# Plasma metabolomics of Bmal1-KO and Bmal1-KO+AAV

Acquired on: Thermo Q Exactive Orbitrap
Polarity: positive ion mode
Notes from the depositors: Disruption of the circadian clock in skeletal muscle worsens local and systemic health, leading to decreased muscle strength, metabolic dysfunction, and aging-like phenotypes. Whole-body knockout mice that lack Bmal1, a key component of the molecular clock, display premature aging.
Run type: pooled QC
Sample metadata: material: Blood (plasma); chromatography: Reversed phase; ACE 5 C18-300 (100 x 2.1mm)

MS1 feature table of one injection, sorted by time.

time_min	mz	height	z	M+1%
0.73	126.989	3.2e4	-	-
0.74	106.992	3.5e5	-	-
0.74	234.951	3.3e5	-	-
0.74	110.009	3.2e5	1	12
0.74	213.922	2.3e5	-	-
0.74	127.080	2.1e5	-	-
0.74	176.980	1.4e5	-	-
0.74	182.092	1.3e5	-	-
0.74	145.954	1.2e5	-	-
0.74	156.974	1.2e5	-	-
0.74	82.538	1.1e5	-	-
0.74	207.984	1.1e5	-	-
0.74	121.012	1.1e5	-	-
0.74	70.013	9.9e4	-	-
0.74	154.966	9.9e4	-	-
0.74	194.943	9.8e4	-	-
0.74	223.988	9.2e4	-	-
0.74	231.933	8.7e4	-	-
0.74	128.971	8.1e4	-	-
0.74	179.990	6.9e4	-	-
0.74	212.964	6.8e4	-	-
0.74	203.938	6.6e4	-	-
0.74	99.004	6.4e4	-	-
0.74	140.951	5.7e4	-	-
0.74	150.040	5.4e4	-	-
0.74	185.927	5.3e4	-	-
0.74	91.028	5.2e4	-	-
0.74	126.955	4.4e4	-	-
0.74	98.512	4.1e4	-	-
0.74	220.967	4.0e4	-	-
0.74	257.967	4.0e4	-	-
0.74	178.990	3.8e4	-	-
0.74	225.995	3.7e4	-	-
0.74	193.989	3.7e4	-	-
0.74	372.882	3.7e4	-	-
0.74	138.038	3.6e4	-	-
0.74	199.996	3.6e4	-	-
0.74	235.950	3.3e4	-	-
0.74	82.053	3.2e4	-	-
0.74	195.985	3.0e4	-	-
0.74	180.076	2.9e5	-	-
0.74	74.024	1.5e5	-	-
0.74	105.547	1.0e5	-	-
0.74	210.087	1.0e5	-	-
0.74	294.905	7.6e4	-	-
0.74	113.023	7.4e4	-	-
0.74	224.127	5.0e4	-	-
0.74	245.967	4.1e4	-	-
0.74	222.112	3.6e4	-	-
0.74	239.128	3.1e4	-	-
0.74	213.995	3.0e4	-	-
0.74	140.053	3.3e5	-	-
0.74	154.012	1.0e5	-	-
0.74	105.070	3.6e4	-	-
0.74	391.103	3.6e4	-	-
0.74	520.138	3.2e4	-	-
0.74	257.247	2.8e4	-	-
0.75	131.930	2.6e5	-	-
0.75	233.121	2.4e5	-	-
0.75	171.089	1.9e5	-	-
0.75	98.984	1.0e5	-	-
0.75	213.047	8.3e4	-	-
0.75	175.954	6.7e4	-	-
0.75	108.012	5.0e4	-	-
0.75	185.189	4.5e4	-	-
0.75	178.008	4.2e4	-	-
0.75	193.158	3.7e4	-	-
0.75	225.148	3.3e4	-	-
0.75	146.061	2.9e4	-	-
0.75	190.002	2.9e4	-	-
0.75	330.989	3.4e5	1	13
0.75	156.026	3.4e5	-	-
0.75	192.074	3.2e5	-	-
0.75	249.095	3.0e5	1	10
0.75	172.956	2.8e5	-	-
0.75	342.006	1.9e5	-	-
0.75	318.988	6.9e4	-	-
0.75	96.063	6.6e4	-	-
0.75	162.034	6.1e4	-	-
0.75	322.034	5.9e4	-	-
0.75	96.068	5.1e4	-	-
0.75	368.981	5.1e4	-	-
0.75	112.037	4.5e4	-	-
0.75	118.045	4.3e4	-	-
0.75	236.172	3.1e4	-	-
0.76	350.029	1.5e5	-	-
0.76	177.054	1.2e5	-	-
0.76	222.052	1.1e5	-	-
0.76	334.961	7.6e4	-	-
0.76	443.098	6.3e4	-	-
0.76	150.929	3.2e4	-	-
0.76	306.039	1.3e5	-	-
0.76	148.932	9.8e4	-	-
0.76	189.959	9.1e4	-	-
0.76	386.076	7.5e4	-	-
0.76	287.016	5.2e4	-	-
0.76	324.049	4.6e4	-	-
0.76	224.974	4.3e4	-	-
0.76	81.045	3.8e4	-	-
0.76	284.979	2.2e5	1	11
